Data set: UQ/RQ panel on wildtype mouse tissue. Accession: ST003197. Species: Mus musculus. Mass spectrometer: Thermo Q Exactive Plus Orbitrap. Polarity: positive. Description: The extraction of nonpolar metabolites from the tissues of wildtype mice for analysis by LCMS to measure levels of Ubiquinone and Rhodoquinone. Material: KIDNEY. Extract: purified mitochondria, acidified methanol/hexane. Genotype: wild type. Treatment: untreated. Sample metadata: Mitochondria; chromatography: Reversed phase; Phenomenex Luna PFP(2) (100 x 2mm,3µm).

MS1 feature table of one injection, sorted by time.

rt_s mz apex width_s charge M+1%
591 817.710 6.8e4 3 - -
591 863.429 4.0e4 2 - -
591 974.440 3.6e4 3 - -
591 860.556 9.8e4 4 - -
591 858.526 9.4e4 1 - -
591 961.453 4.9e4 3 - -
591 979.448 4.4e4 8 - -
591 839.426 3.6e4 8 - -
591 823.459 3.2e4 1 - -
591 882.468 9.9e4 1 - -
591 771.514 4.9e4 1 - -
591 999.449 3.8e4 2 - -
592 938.444 1.2e5 9 - -
592 842.431 5.5e4 8 - -
592 822.443 4.7e4 2 - -
592 796.437 3.3e4 2 - -
592 890.459 1.1e5 8 - -
592 927.524 6.7e4 5 - -
592 977.432 5.8e4 1 - -
592 826.457 3.5e4 3 - -
592 849.470 3.6e4 6 - -
592 921.479 4.1e4 7 - -
592 740.797 5.8e4 29 - -
592 824.455 9.5e4 1 - -
592 969.498 5.4e4 2 - -
592 906.463 4.2e4 3 - -
592 922.484 4.0e4 6 - -
592 843.451 4.0e4 6 - -
592 833.712 3.2e4 13 - -
592 890.591 9.2e4 8 - -
592 945.500 7.9e4 6 - -
592 880.622 6.3e4 1 - -
592 798.541 5.4e4 1 - -
592 861.575 4.7e4 2 - -
592 995.424 4.3e4 1 - -
593 891.441 9.1e4 9 - -
593 916.457 4.6e4 5 - -
593 932.451 3.5e4 3 - -
593 940.457 1.0e5 5 - -
593 824.464 9.8e4 2 - -
593 872.452 8.6e4 8 - -
593 874.475 8.2e4 7 - -
593 852.543 4.0e4 2 - -
593 947.505 3.8e4 2 - -
593 975.428 3.6e4 2 - -
593 969.477 5.8e4 2 - -
593 975.414 4.4e4 3 - -
593 948.490 3.3e4 2 - -
593 992.417 3.3e4 3 - -
593 880.592 5.8e4 3 - -
593 848.452 5.4e4 3 - -
593 989.408 5.0e4 3 - -
593 974.457 3.9e4 2 - -
593 913.441 7.6e4 4 - -
593 903.568 6.9e4 9 - -
593 817.734 6.7e4 3 - -
593 730.570 4.4e4 7 - -
593 885.535 1.2e5 3 - -
593 760.215 4.2e4 7 - -
593 955.496 3.3e4 3 - -
594 907.431 5.5e4 1 - -
594 946.495 4.2e4 2 - -
594 996.469 3.5e4 1 - -
594 830.561 1.1e5 5 - -
594 976.431 3.3e4 3 - -
594 971.450 4.5e4 2 - -
594 856.605 6.6e4 1 - -
594 908.456 5.0e4 3 - -
594 873.452 4.2e4 1 - -
594 845.540 4.2e4 5 - -
594 864.432 1.0e5 13 - -
594 950.497 4.7e4 6 - -
594 844.453 6.7e4 6 - -
594 903.430 3.4e4 2 - -
594 993.407 4.8e4 1 - -
595 880.590 6.3e4 3 - -
595 822.458 4.7e4 3 - -
595 962.453 3.6e4 2 - -
595 740.741 5.6e4 11 - -
595 963.470 3.9e4 3 - -
595 932.439 3.4e4 2 - -
595 935.431 4.2e4 1 - -
595 961.456 3.3e4 2 - -
595 854.561 3.5e4 7 - -
595 996.462 3.3e4 2 - -
595 977.439 4.7e4 3 - -
595 970.464 4.1e4 3 - -
595 716.540 3.3e4 2 - -
595 995.423 4.1e4 4 - -
595 964.478 4.7e4 1 - -
595 921.470 4.6e4 2 - -
595 734.670 6.1e4 3 - -
595 969.472 3.7e4 1 - -
595 718.564 3.4e4 3 - -
596 926.524 6.1e4 4 - -
596 908.476 4.1e4 1 - -
596 914.583 3.2e4 1 - -
596 989.426 4.0e4 3 - -
596 848.453 6.1e4 1 - -
596 857.435 4.4e4 3 - -
596 842.454 4.2e4 2 - -
596 840.423 1.1e5 12 - -
596 915.436 4.9e4 1 - -
596 794.444 4.9e4 8 - -
596 914.443 3.7e4 1 - -
596 823.446 3.6e4 1 - -
596 878.556 5.8e4 9 - -
596 923.483 3.3e4 2 - -
596 855.420 3.4e4 2 - -
596 822.459 3.4e4 4 - -
597 878.581 7.1e4 3 - -
597 779.585 7.4e4 9 - -
597 927.534 5.6e4 2 - -
597 947.486 3.7e4 3 - -
597 988.463 3.6e4 3 - -
597 978.455 3.2e4 1 - -
597 913.574 8.6e4 11 - -
597 935.530 4.5e4 2 - -
597 921.491 4.2e4 1 - -
597 950.509 3.7e4 4 - -
597 893.476 3.4e4 1 - -
597 881.503 9.7e4 6 - -
597 862.435 5.8e4 6 - -
597 820.462 4.3e4 6 - -
597 908.467 4.7e4 1 - -
597 913.441 5.6e4 2 - -
597 872.445 5.4e4 2 - -
597 926.543 4.3e4 1 - -
597 880.445 4.1e4 3 - -
597 969.485 3.4e4 1 - -
597 854.587 4.9e4 2 - -
597 844.471 4.6e4 3 - -
598 822.629 7.5e4 2 - -
598 856.441 6.1e4 2 - -
598 908.630 4.0e4 2 - -
598 915.438 4.1e4 1 - -
598 913.602 8.9e4 2 - -
598 852.561 5.5e4 4 1 46
598 806.446 4.9e4 2 - -
598 766.249 3.8e4 8 - -
598 880.619 7.5e4 2 - -
598 848.446 4.8e4 2 - -
598 927.518 3.9e4 1 - -
598 824.620 3.7e4 4 - -
598 964.493 3.5e4 1 - -
598 925.518 8.1e4 6 - -
598 824.470 6.8e4 1 - -
598 890.620 8.0e4 2 - -
598 817.736 7.4e4 3 - -
598 949.525 5.2e4 4 - -
598 857.576 4.9e4 5 - -
598 650.526 6.3e4 1 - -
598 908.473 4.4e4 2 - -
598 872.471 4.2e4 1 - -
599 903.600 8.4e4 2 - -
599 798.543 6.9e4 6 - -
599 802.457 5.4e4 9 1 55
599 869.467 4.3e4 3 - -
599 935.569 5.4e4 1 - -
599 865.457 4.3e4 1 - -
599 842.450 3.3e4 4 - -
599 870.459 3.9e4 1 - -
599 820.456 3.9e4 2 - -
599 893.503 3.7e4 1 - -
599 848.473 4.7e4 1 - -
599 861.551 6.3e4 3 - -
599 802.447 4.4e4 1 - -
600 845.553 4.2e4 1 - -
600 907.605 7.7e4 1 - -
600 870.432 5.0e4 4 - -
600 874.466 4.9e4 1 - -
600 937.430 4.9e4 2 - -
600 822.640 5.8e4 1 - -
600 917.526 4.8e4 3 - -
600 967.519 5.5e4 2 - -
600 950.524 5.3e4 2 1 61
600 914.568 4.1e4 2 - -
601 966.534 1.0e5 3 - -
601 992.557 6.4e4 3 1 51
601 939.471 3.8e4 1 - -
601 825.533 3.7e4 1 - -
601 726.559 1.0e5 4 1 29
601 916.529 6.8e4 3 - -
601 855.577 6.8e4 4 - -
601 800.544 4.7e4 5 1 60
601 897.546 7.7e4 2 - -
601 921.483 3.3e4 2 - -
601 787.494 8.2e4 3 - -
601 850.562 1.2e5 1 - -
601 922.719 8.4e4 2 1 60
601 954.478 3.3e4 3 - -
601 908.505 9.8e4 3 - -
601 878.461 9.7e4 1 - -
601 924.553 5.7e4 3 - -
601 917.540 5.2e4 3 - -
601 802.539 5.0e4 1 - -
601 872.541 1.2e5 4 - -
601 852.467 6.8e4 1 1 54
601 898.542 6.5e4 2 1 58
601 755.550 3.9e4 4 - -
602 907.528 1.2e5 2 - -
602 842.603 1.0e5 5 1 53
602 880.477 9.3e4 2 - -
602 956.543 8.0e4 2 1 58
602 879.480 7.8e4 3 - -
602 818.488 7.5e4 2 - -
602 873.560 6.9e4 1 - -
602 946.569 4.2e4 1 - -
602 937.452 3.4e4 2 - -
602 919.547 1.0e5 3 - -
602 927.502 9.7e4 3 - -
602 886.537 8.9e4 2 - -
602 920.537 4.1e4 3 - -
602 947.476 4.1e4 1 - -
602 802.549 3.6e4 2 - -
602 890.610 8.1e4 1 - -
602 841.590 6.8e4 5 - -
602 862.560 3.4e4 3 - -
602 922.725 8.6e4 4 - -
602 863.575 6.0e4 17 - -
602 867.472 5.8e4 1 - -
602 823.670 5.2e4 2 - -
602 913.591 1.1e5 25 - -
602 874.709 4.8e4 1 - -
602 903.495 4.5e4 1 - -
602 927.751 5.7e4 2 - -
602 817.712 6.5e4 4 - -
602 914.570 4.3e4 2 - -
603 908.488 8.6e4 1 - -
603 957.522 4.1e4 2 - -
603 950.529 6.9e4 3 1 49
603 869.459 3.9e4 1 - -
603 950.752 3.4e4 5 - -
603 854.561 1.0e5 2 1 53
603 778.568 1.0e5 1 - -
603 966.513 5.9e4 1 - -
603 802.456 4.2e4 1 - -
603 875.473 4.2e4 1 - -
603 936.550 3.4e4 3 - -
603 927.533 9.0e4 1 - -
603 849.560 8.1e4 2 - -
603 778.466 7.0e4 1 1 79
603 897.490 5.4e4 1 - -
603 890.451 4.8e4 2 - -
603 947.492 4.3e4 2 1 72
603 967.505 4.0e4 2 - -
603 826.577 8.1e4 5 1 48
603 821.644 1.2e5 1 - -
603 824.562 7.3e4 1 - -
603 950.533 6.6e4 1 1 51
603 822.621 5.8e4 2 - -
603 740.305 3.8e4 10 - -
603 734.301 3.2e4 15 - -
604 874.498 7.8e4 1 - -
604 802.466 7.5e4 4 - -
604 927.764 6.6e4 1 - -
604 914.603 4.3e4 1 - -
604 939.479 3.4e4 1 - -
604 870.563 3.3e4 1 1 88
604 890.611 9.1e4 10 1 41
604 926.539 8.7e4 5 - -
604 851.642 3.5e4 2 - -
604 965.490 6.9e4 12 - -
604 843.597 3.4e4 1 - -
604 778.474 1.2e5 2 - -
604 949.523 8.4e4 4 - -
604 921.488 4.4e4 3 - -
604 827.576 3.5e4 1 - -
604 878.578 7.7e4 2 - -
604 851.486 7.0e4 11 - -
604 921.481 4.5e4 1 - -
604 923.502 3.4e4 5 - -
604 890.456 5.2e4 3 - -
604 951.524 3.3e4 1 - -
604 852.555 7.3e4 3 - -
604 927.550 6.9e4 2 - -
604 864.457 4.2e4 1 - -
605 778.576 1.1e5 2 - -
605 803.471 3.7e4 2 - -
605 891.464 3.8e4 6 - -
605 875.479 5.0e4 5 - -
605 865.454 3.2e4 1 - -
605 899.735 4.2e4 7 - -
605 865.620 3.4e4 3 - -
605 854.578 6.1e4 10 - -
605 898.488 3.5e4 4 - -
605 927.747 7.3e4 4 - -
605 690.506 4.7e4 25 - -
606 822.637 7.7e4 4 - -
606 935.541 3.9e4 4 - -
606 841.449 3.4e4 3 1 59
606 868.453 6.2e4 14 - -
606 845.544 5.5e4 1 - -
606 840.423 6.0e4 5 - -
606 826.576 5.6e4 5 - -
606 896.477 3.9e4 16 - -
606 865.440 3.3e4 1 - -
606 606.551 5.7e4 17 - -
606 794.444 4.0e4 2 - -
606 908.621 4.5e4 1 - -
606 766.308 3.9e4 11 - -
606 864.455 4.7e4 1 - -
606 608.512 3.7e4 19 - -
606 803.467 3.3e4 2 - -
607 940.474 3.9e4 2 - -
607 966.483 5.6e4 16 - -
607 864.427 5.5e4 2 - -
607 937.461 4.9e4 3 1 56
607 878.583 7.2e4 1 - -
607 872.716 5.6e4 8 - -
607 865.452 3.4e4 5 - -
607 773.538 6.1e4 3 - -
607 841.445 3.6e4 8 - -
607 968.490 3.5e4 6 - -
608 861.554 4.6e4 1 - -
608 949.515 4.5e4 5 - -
608 869.465 4.1e4 4 - -
608 845.552 5.4e4 6 - -
608 802.456 4.7e4 4 - -
608 863.573 4.5e4 1 - -
608 864.455 4.1e4 1 - -
608 848.468 4.6e4 2 - -
608 881.509 3.5e4 1 - -
608 862.645 3.7e4 2 - -
608 938.464 3.2e4 1 - -
608 927.528 4.2e4 1 - -
608 869.456 3.9e4 1 - -
609 822.629 8.9e4 3 - -
609 797.540 8.5e4 1 - -
609 800.661 5.0e4 9 - -
609 824.468 4.9e4 5 - -
609 862.624 3.4e4 1 - -
609 607.504 7.3e4 37 - -
609 944.488 5.7e4 17 - -
609 817.738 9.1e4 4 - -
609 927.758 8.1e4 46 - -
609 766.250 4.2e4 18 - -
609 823.623 3.5e4 7 - -
609 943.499 7.0e4 2 - -
609 861.543 5.0e4 4 - -
609 881.605 4.0e4 1 - -
609 766.829 3.3e4 4 - -
609 844.514 4.5e4 1 - -
609 940.482 3.5e4 2 - -
609 937.463 3.9e4 6 - -
609 967.488 3.4e4 5 - -
609 762.486 1.1e5 7 - -
609 831.563 5.4e4 2 - -
609 824.446 4.7e4 1 - -
609 864.451 4.4e4 4 - -
610 845.538 3.2e4 2 - -
610 788.517 1.2e5 2 - -
610 824.620 4.0e4 2 - -
610 881.500 3.4e4 1 - -
610 890.452 4.0e4 2 - -
610 927.539 4.7e4 3 - -
610 861.529 4.8e4 1 - -
610 848.613 3.7e4 7 - -
610 798.547 6.2e4 1 - -
611 925.739 3.3e4 8 - -
611 718.548 4.5e4 4 - -
611 824.467 4.5e4 10 - -
611 945.490 4.2e4 8 - -
611 938.458 3.5e4 2 - -
611 822.627 8.0e4 1 - -
611 771.496 8.1e4 2 - -
611 831.582 5.2e4 2 - -
611 840.439 3.8e4 10 - -
611 853.561 3.6e4 2 - -
611 891.599 3.5e4 6 - -
611 908.619 5.4e4 6 - -
611 892.499 4.3e4 1 - -
611 875.486 4.2e4 4 - -
611 842.591 3.2e4 9 - -
611 798.532 7.8e4 11 - -
611 857.581 3.6e4 1 - -
612 858.498 8.2e4 6 - -
612 863.568 5.2e4 7 - -
612 881.494 3.9e4 2 - -
612 766.828 3.8e4 1 - -
612 824.446 4.9e4 1 - -
612 848.466 3.8e4 8 - -
612 755.568 3.4e4 6 - -
612 797.548 8.6e4 1 - -
612 803.684 3.5e4 28 - -
612 927.524 3.9e4 2 - -
612 879.584 3.4e4 2 - -
613 831.582 5.0e4 1 - -
613 840.423 4.7e4 2 - -
613 949.509 4.4e4 4 - -
613 858.736 3.2e4 19 - -
613 773.515 6.4e4 3 - -
613 875.472 3.8e4 1 - -
613 881.504 3.4e4 1 - -
613 890.608 9.0e4 7 - -
613 863.566 5.5e4 16 - -
613 606.549 5.2e4 6 - -
613 939.455 3.6e4 1 - -
613 822.615 9.6e4 3 - -
613 940.476 3.7e4 3 - -
